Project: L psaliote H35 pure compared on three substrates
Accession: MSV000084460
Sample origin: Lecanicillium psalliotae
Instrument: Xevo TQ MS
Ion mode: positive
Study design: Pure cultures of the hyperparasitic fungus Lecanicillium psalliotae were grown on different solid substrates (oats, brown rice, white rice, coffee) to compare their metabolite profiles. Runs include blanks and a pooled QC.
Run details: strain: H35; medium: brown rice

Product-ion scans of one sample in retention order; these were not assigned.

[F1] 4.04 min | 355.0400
INTENSE [> 25 %]: 267.0807 276.2285 294.2426 295.0750 313.0876
MODERATE [5–25 %]: 197.0760 215.0910 223.0926 243.0882 251.0865 254.8697 277.2171 285.0950 295.1498 295.2460 296.0811 297.1278 314.0946 319.1411 337.1891 339.1681 339.1862

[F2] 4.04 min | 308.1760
INTENSE [> 25 %]: 227.0373 227.0862 268.1134
MODERATE [5–25 %]: 210.0560 225.0218 228.0382 229.0374 245.0971 267.0810 269.0934 269.1136
FAINT [≤ 5 %]: 179.0145 181.0282 183.0936 225.0723 228.0904 249.0697 251.0854 267.1196 270.1051 280.1307 290.1187

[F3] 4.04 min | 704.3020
INTENSE [> 25 %]: 113.0425 127.0406 129.0806 145.0307 177.0554 271.0564 309.1956 333.1583 334.1398 341.9460 369.1143 399.1760 499.1059 515.1354 523.2503 527.0721 528.0167 533.1549 619.1082 623.8760 664.1351 686.2145

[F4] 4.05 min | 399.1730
INTENSE [> 25 %]: 337.1956
MODERATE [5–25 %]: 227.0858 319.1861 335.1810 338.1993 359.1829 363.1758 381.1851
FAINT [≤ 5 %]: 227.0395 244.0388 245.0982 317.1699 333.1646 336.1841 345.1640 355.2067 360.1836 361.2007 364.1682 382.1906

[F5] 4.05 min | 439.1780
INTENSE [> 25 %]: 377.1878 403.1682 421.1800
MODERATE [5–25 %]: 239.0847 267.0793 349.1969 359.1804 375.1689 378.1939 393.1880 395.2025 404.1850 422.1888 423.1794
FAINT [≤ 5 %]: 285.0857 333.2045 341.1665 357.1656 385.1648 399.1539 401.1531 404.1616

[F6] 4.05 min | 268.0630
INTENSE [> 25 %]: 226.0741 227.0846
MODERATE [5–25 %]: 148.9836 159.0827 167.0650 173.0902 191.0613 205.0839 208.1220 209.0775 211.0699 223.1517 225.0204 227.0343 227.0520 228.0370 228.0882 231.0615 241.0833 249.1517 251.0843 254.0956

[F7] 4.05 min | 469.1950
INTENSE [> 25 %]: 389.1894 433.1804 434.1840 451.1904
MODERATE [5–25 %]: 147.0473 215.1020 246.0609 267.0775 279.0322 371.1812 379.2032 390.1969 405.1863 423.1542 430.1058 435.1833 436.2077 441.1526 452.1909 453.1303 453.1819 469.1988

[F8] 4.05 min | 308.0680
INTENSE [> 25 %]: 227.0368 227.0863 268.1125
MODERATE [5–25 %]: 225.0200 225.0645 228.0397 229.0369 245.0946 267.0788 269.1146 294.0449
FAINT [≤ 5 %]: 179.0133 181.0322 209.0273 226.0365 228.0908 266.0506

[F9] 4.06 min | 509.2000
INTENSE [> 25 %]: 149.0642 181.0468 244.1150 311.1460 318.1721 411.1824 417.1558 429.1747 429.1967 432.1903 453.1046 462.2660 464.1125 466.1794 469.0640 469.1150 470.1274 471.1285 472.1317 473.1732 479.1808 491.2206

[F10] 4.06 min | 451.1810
INTENSE [> 25 %]: 124.0373 241.0695 281.0776 366.1079 389.1950 407.1531 408.1381 410.1540 413.2734 433.1804 434.1888 435.1747
MODERATE [5–25 %]: 182.1607 267.0795 285.1124 292.0951 369.0663 373.1100 415.1713 432.1071 433.2332 434.2441

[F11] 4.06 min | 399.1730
INTENSE [> 25 %]: 337.1948 359.1826
MODERATE [5–25 %]: 178.0062 196.0198 197.0735 226.0254 227.0279 227.0416 228.0447 244.0401 275.0743 283.1670 335.1729 335.1898 338.2020 357.1682 361.1674 363.1763 381.1875 383.1513
FAINT [≤ 5 %]: 182.0043 363.1601

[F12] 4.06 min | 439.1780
INTENSE [> 25 %]: 267.0838 377.1923 399.1448 401.1487 421.1639 421.1826 422.1862
MODERATE [5–25 %]: 232.0656 288.0407 289.1012 377.0732 377.1653 378.1958 386.1837 397.2580 398.1385 399.1781 399.2007 403.1664 405.1693 422.1631 423.1839

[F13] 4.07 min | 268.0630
INTENSE [> 25 %]: 118.9789 136.0831 148.9778 148.9888 157.1052 167.0672 181.9987 185.0847 211.0494 225.0688 226.0558 226.0792 226.1091 227.0374 227.0870 228.0400 231.0611 249.0630 251.0780 253.1008 254.0732 254.0953

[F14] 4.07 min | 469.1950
INTENSE [> 25 %]: 195.0417 220.1949 230.9715 237.1037 251.0260 285.0685 307.1249 312.7096 314.9985 323.0814 345.1972 352.0546 393.1420 397.1840 409.0944 421.0153 428.1037 441.1743 451.0415 451.2434 453.1427 469.2020

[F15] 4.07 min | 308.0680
INTENSE [> 25 %]: 227.0358 268.1123
MODERATE [5–25 %]: 179.0121 197.0252 207.0598 209.0268 225.0205 225.0373 225.0690 227.0761 227.0899 228.0408 229.0271 229.0421 245.0486 267.0775 268.0560 269.0947 269.1131
FAINT [≤ 5 %]: 181.0297 247.0994 267.0880

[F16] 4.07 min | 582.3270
INTENSE [> 25 %]: 184.0742
MODERATE [5–25 %]: 86.0977 98.9887 105.0358 168.9884 184.1648 185.0790 245.0454 274.0766 335.1053 415.9718 443.0843 526.4524 541.0974 563.2715 565.2562
FAINT [≤ 5 %]: 426.3857 433.1761 447.0501 519.6055 525.2825 544.2262

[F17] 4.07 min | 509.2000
INTENSE [> 25 %]: 177.0548 247.1076 267.0338 277.9293 310.0957 319.1491 323.0836 338.0177 347.1257 371.0455 378.0968 383.0496 405.1764 417.2067 435.2355 449.1897 449.2076 462.5540 467.0493 470.0789 471.1472 493.2119

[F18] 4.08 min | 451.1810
INTENSE [> 25 %]: 133.0671 187.0033 215.0843 225.0749 229.1542 309.0356 331.7966 347.2793 349.1201 364.0965 373.0046 411.1903 413.1790 413.2718 417.2028 432.2220 433.2112 434.1113 434.2142 435.1660 435.2416 436.1753

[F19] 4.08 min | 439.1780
INTENSE [> 25 %]: 129.9736 159.1206 294.1452 357.1692 367.0650 375.1681 377.1870 378.9953 381.1316 392.1387 397.1136 397.2546 398.1068 398.2609 398.9787 401.1326 401.1494 401.1667 403.1686 404.1494 421.1757
MODERATE [5–25 %]: 397.1945

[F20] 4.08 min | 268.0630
INTENSE [> 25 %]: 167.0673 169.0988 173.0939 185.0764 209.0267 209.1285 211.1473 213.0879 215.1420 225.0711 226.0715 227.0326 227.0837 227.1328 228.0668 228.2299 229.0643 229.1113 252.2312 253.1071 253.1571 254.0981

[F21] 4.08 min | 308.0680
INTENSE [> 25 %]: 227.0368
MODERATE [5–25 %]: 162.0539 168.9958 174.0576 181.0339 197.0296 209.0289 222.9874 225.0187 225.0472 225.0698 227.0783 227.9385 228.0408 229.0382 230.0385 245.0531 267.0840 267.1118 268.0413 268.1182 269.0988

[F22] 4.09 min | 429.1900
INTENSE [> 25 %]: 180.1174 216.7964 222.0904 269.9642 271.9963 279.2017 288.1290 301.0614 305.1478 323.2159 329.1704 347.1857 351.2113 373.1129 385.0628 389.0418 389.1895 390.1995 412.1341 415.1909 422.7361 429.1948

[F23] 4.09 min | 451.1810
INTENSE [> 25 %]: 108.0259 123.1195 225.0181 235.0799 295.9793 319.0222 319.0889 331.1480 333.1922 368.2680 369.1380 407.1594 410.1568 411.0693 411.2724 413.1301 413.2622 414.2592 415.1922 433.2076 433.2537 435.3301

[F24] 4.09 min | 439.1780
INTENSE [> 25 %]: 105.0719 211.1464 243.9553 259.0607 265.0515 298.1996 309.0786 319.9991 338.2397 357.0880 377.0545 380.0808 383.1615 384.1649 393.1003 395.2253 397.1193 398.1699 398.2512 399.1468 401.1405 401.1687

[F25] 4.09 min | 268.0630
INTENSE [> 25 %]: 131.0826 167.0652 169.0409 173.0899 178.0067 179.0108 185.0390 226.0928 227.0506 229.0655 229.1051 235.0789 251.1388
MODERATE [5–25 %]: 106.0632 149.0996 211.1149 227.0836 231.0777 240.0702 252.0405 253.0994 254.1359

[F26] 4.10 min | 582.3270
INTENSE [> 25 %]: 124.0419 147.0447 184.0729 216.1201 216.1332 252.1946 301.1828 322.1653 341.0147 361.1441 396.0570 396.1624 396.9635 397.1034 412.0362 435.5022 464.1577 501.9788 545.2764 565.2264 568.1301 568.1512

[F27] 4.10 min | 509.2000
INTENSE [> 25 %]: 149.9861 156.0620 271.9518 301.1139 317.1036 354.1247 367.7660 383.1923 386.8061 392.9652 425.0037 425.7450 427.1030 429.1964 439.2497 454.6521 467.0581 471.1712 474.1547 491.2928 502.2195 509.1958

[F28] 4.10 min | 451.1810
INTENSE [> 25 %]: 133.1040 177.0597 215.0854 253.0537 270.1845 305.0994 327.1040 354.2274 363.0938 365.1102 369.1370 371.1368 389.1526 399.1033 402.0482 409.1672 413.2650 414.2606 416.6511 433.2711
MODERATE [5–25 %]: 273.1790 278.8558

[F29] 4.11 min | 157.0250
INTENSE [> 25 %]: 128.0622 129.0707
MODERATE [5–25 %]: 66.0588 115.0563 130.0725 131.0727 142.0775 143.0826

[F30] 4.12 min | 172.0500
INTENSE [> 25 %]: 130.0087 157.0889
MODERATE [5–25 %]: 60.9889 78.9968 86.0184 88.9818 91.9048 156.0837 158.0909
FAINT [≤ 5 %]: 115.0561 117.0709 131.0133 131.0895 145.0655 145.1009 147.0800 156.0735

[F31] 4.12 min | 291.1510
INTENSE [> 25 %]: 136.0626 204.9477 204.9647 222.9600 233.0718 235.0887 274.2120
MODERATE [5–25 %]: 131.0881 157.1060 160.9573 161.9152 201.0487 208.9136 234.0745 235.0568 250.0203 250.9582 253.0709 253.1084 273.1443 275.0849 275.2205

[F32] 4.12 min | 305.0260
INTENSE [> 25 %]: 267.0770 277.1109 290.2110 291.1968
MODERATE [5–25 %]: 173.2241 185.0641 195.0666 217.0853 223.0586 227.0759 231.0625 249.0681 262.0869 263.0873 265.1087 266.1037 268.1198 271.0977 289.1806 290.0805 291.0838 292.0841

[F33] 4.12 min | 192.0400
INTENSE [> 25 %]: 72.9384 148.0734 148.0836 149.0242 151.0447 164.1053
MODERATE [5–25 %]: 110.9672 113.9677 120.0825 121.0916 130.0446 133.0626 135.0446 144.0825 147.0782 151.0597 151.1882 166.0582 174.1353 178.0776 181.0979 192.0369

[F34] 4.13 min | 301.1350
INTENSE [> 25 %]: 97.0628 128.0605 145.1018 147.0765 147.1219 149.1366 173.0872 212.0789 216.0929 219.9815 227.1813 239.1121 241.0753 260.0261 261.0091 261.1048 263.0709 265.0696 277.1060 283.1075 285.0641 287.1671

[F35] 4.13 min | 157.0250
INTENSE [> 25 %]: 128.0628 129.0714
MODERATE [5–25 %]: 115.0526 116.0506 129.1050 130.0770 131.0806 141.0733 142.0641 142.0805 144.0587

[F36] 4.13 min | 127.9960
INTENSE [> 25 %]: 91.0576

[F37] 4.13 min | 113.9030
INTENSE [> 25 %]: 63.0235 88.0300 89.0389 91.0510 91.0583

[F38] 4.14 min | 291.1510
INTENSE [> 25 %]: 136.0614 137.0659 161.9211 163.0352 178.9702 181.0496 183.0740 190.9141 204.9529 222.9615 230.1507 233.9050 249.0688 249.0977 250.9551 251.0511 251.0807 253.0612 253.1017 273.1863 274.2110 291.1549

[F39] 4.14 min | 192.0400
INTENSE [> 25 %]: 149.0238
MODERATE [5–25 %]: 72.9373 113.9641 121.0281 140.9992 146.1023 150.0237 151.0579 151.0744 153.0138 153.0706 155.0304 165.0728
FAINT [≤ 5 %]: 77.0422 92.0590 115.0467 131.0493 152.0575 173.0532 174.1052 179.0865 180.0893

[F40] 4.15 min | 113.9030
INTENSE [> 25 %]: 65.0417 89.0407 90.0365 91.0562
MODERATE [5–25 %]: 63.0274

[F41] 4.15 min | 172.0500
INTENSE [> 25 %]: 78.9983 86.0184 130.0090
MODERATE [5–25 %]: 71.9283 79.0511 88.9798 88.9870 142.0829 145.0679 145.1033 157.0857
FAINT [≤ 5 %]: 89.9388 102.0142 116.0559 117.0695 117.1410 130.0725 130.1035 131.0788 132.0805 143.0811 147.1160

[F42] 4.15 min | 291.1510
INTENSE [> 25 %]: 204.9489 250.9571 253.0935 273.1850 274.2112
MODERATE [5–25 %]: 133.9260 145.1023 148.0446 160.9663 161.9168 161.9304 170.0761 176.9577 189.9137 212.9202 222.9614 233.9048 249.0113 251.0929 254.1362 275.1980 275.2135

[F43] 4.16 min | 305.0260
INTENSE [> 25 %]: 185.0438 189.1295 191.1078 219.0667 223.8644 225.1597 261.1798 265.0319 265.0970 267.0805 287.0714 287.0859 289.0381 289.1805 290.2077
MODERATE [5–25 %]: 185.1305 188.9105 274.0242 274.0735 287.0198 287.1521 291.0824

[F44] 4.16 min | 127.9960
INTENSE [> 25 %]: 68.9949 91.0620 102.0458 103.0553

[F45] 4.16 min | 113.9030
INTENSE [> 25 %]: 90.0407 90.0518

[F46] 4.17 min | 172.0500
INTENSE [> 25 %]: 78.9992 130.0071
MODERATE [5–25 %]: 86.0153 86.0227 88.9824 89.9406 102.0130 112.9605 129.0694 145.1041 155.0732 157.0845 159.0827
FAINT [≤ 5 %]: 71.9280 80.9969 102.0933 116.9741 131.0165 145.0619 146.0629 158.1109 160.0528

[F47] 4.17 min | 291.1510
INTENSE [> 25 %]: 121.0622 195.0268 204.9485 207.0531 209.1017 210.0350 232.0871 235.1507 249.0610 249.1053 250.0296 251.0436 251.0907 251.1088 252.0823 252.0956 253.0939 262.1520 273.1865 274.2106 275.2000 291.1473

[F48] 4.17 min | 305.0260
INTENSE [> 25 %]: 225.0740
MODERATE [5–25 %]: 105.0805 138.0945 159.0035 184.0509 188.0773 207.0629 216.0769 223.0453 223.8659 225.0136 226.0882 245.1521 263.0753 263.0908 265.0741 265.0885 265.1033 266.0956 267.0852 267.1132 268.9281

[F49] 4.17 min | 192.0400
INTENSE [> 25 %]: 72.9391 87.0108 112.9756 113.9643 151.0502 155.0008 162.0702
MODERATE [5–25 %]: 111.9359 121.0275 124.0494 133.0624 134.0013 150.0494 152.0475 152.9689 153.0685 165.0669 165.9975 175.0434 179.0808 180.0987 190.0835

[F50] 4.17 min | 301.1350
INTENSE [> 25 %]: 183.0437 215.0707
MODERATE [5–25 %]: 144.0561 155.0490 184.0479 187.0774 199.0926 216.0760 241.0863 243.0811 247.0977 259.1028 269.0798
FAINT [≤ 5 %]: 159.0836 200.0472 200.0953 229.1605 242.0890 255.1145 257.0841 262.0520 275.0876

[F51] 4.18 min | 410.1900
INTENSE [> 25 %]: 197.0740 211.0921 215.0846 225.0796 243.0863 323.1839 327.2110 341.1973 351.1708 368.2472 369.1830 370.1866
MODERATE [5–25 %]: 95.0873 171.0978 229.1120 307.1874 324.8813 349.1583 352.1960 368.1938 369.2207 369.2390

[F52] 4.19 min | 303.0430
INTENSE [> 25 %]: 215.0701
MODERATE [5–25 %]: 144.0585 155.0526 159.0917 183.0460 184.0435 187.0768 199.0918 200.0438 216.0730 223.8664 225.0787 227.1859 229.1036 243.0813 247.0974 255.1157 257.0804 257.1074 265.0542 275.0868 285.1504

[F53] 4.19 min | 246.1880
INTENSE [> 25 %]: 229.1015
MODERATE [5–25 %]: 185.0743 188.9016 191.0680 207.0620 209.0767 230.1055
FAINT [≤ 5 %]: 143.0313 169.0432 176.0726 199.1476 202.0350 203.1351 204.1920 206.9154 207.0155 211.0866 211.0979 215.0705 218.1296 228.2339 231.0801

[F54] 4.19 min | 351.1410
INTENSE [> 25 %]: 125.9804 181.0485 197.1364 219.2160 229.0985 254.8727 271.1480 281.1401 294.8773 307.1470 309.1076 311.1434 311.1761 312.1825 315.1650 320.2449 333.1574 333.1750 334.2035 335.1631 337.1222 337.1570

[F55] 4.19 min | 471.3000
INTENSE [> 25 %]: 107.0852 127.0503 147.0481 150.0780 197.0897 202.1067 215.0816 221.0185 276.1688 325.1534 331.0059 351.1466 371.2178 395.2185 407.1498 411.1429 412.1108 430.1664 431.1077 453.1856 454.3403 459.7731

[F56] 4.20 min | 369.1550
INTENSE [> 25 %]: 287.0672 327.0845 351.1635 351.1769
MODERATE [5–25 %]: 213.1290 229.1012 293.1080 300.1716 309.0056 311.1394 311.9373 319.0588 327.1464 328.9424 329.1116 329.1279 337.1519 352.1711 353.1234 353.2400 355.0786 355.1659

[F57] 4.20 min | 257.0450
INTENSE [> 25 %]: 130.0624 133.0044 149.9860 153.0452 157.1028 160.1270 171.0540 172.1204 175.0941 175.9310 197.0747 201.0423 213.0503 215.0950 216.0147 219.0556 229.1308 230.0987 240.0787 240.1931 241.0458 242.1395

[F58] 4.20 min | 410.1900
INTENSE [> 25 %]: 241.0424 314.9129 327.2129 328.2216 368.2434 369.2357 373.1932 395.0695
MODERATE [5–25 %]: 149.0843 180.0040 254.1855 305.1448 316.0900 349.1531 368.2668 369.1729 369.1895 370.2354 371.1435 372.2369 391.1618 393.2237

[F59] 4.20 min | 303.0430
INTENSE [> 25 %]: 105.0702 179.0717 183.0960 200.0443 201.1285 204.9464 215.0615 215.0739 222.9543 223.0321 223.8651 224.0742 246.0888 247.1331 255.1097 257.1541 261.1075 262.0809 265.0631 287.1882 288.1953 289.1814

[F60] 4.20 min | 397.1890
INTENSE [> 25 %]: 183.0624 202.0697 243.0752 249.1560 283.1430 290.0842 339.1831 352.9992 355.1498 355.1707 357.1300 357.1570 357.1773 357.1995 358.2019 358.2200 358.3215 359.1833 371.1317 378.1882 381.1448 381.1654

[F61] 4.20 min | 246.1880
INTENSE [> 25 %]: 117.0674 142.0692 145.0643 165.0131 171.0376 173.0656 188.9082 189.0505 192.0532 204.1319 205.9343 206.0058 206.9132 209.0798 211.0567 217.0468 221.0827 221.1384 227.0919 228.2316 229.1015 231.0660

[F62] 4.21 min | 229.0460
INTENSE [> 25 %]: 132.0560 145.9827 146.9097 148.9051 148.9943 157.1042 171.0366 171.0582 173.0902 184.0852 185.1346 188.0533 189.0509 189.9370 190.0022 190.0480 190.0646 198.0350 201.0437 203.0729 207.0406 211.0399

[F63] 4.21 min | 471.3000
INTENSE [> 25 %]: 227.0140 265.0642 338.9682 381.9200 383.2109 386.1033 433.2513 455.1830 462.2362 471.3035
MODERATE [5–25 %]: 83.0893 256.0461 279.0639 329.1134 350.1077 360.0992 392.9683 415.1697 431.1703 433.1072 453.4061 455.2381
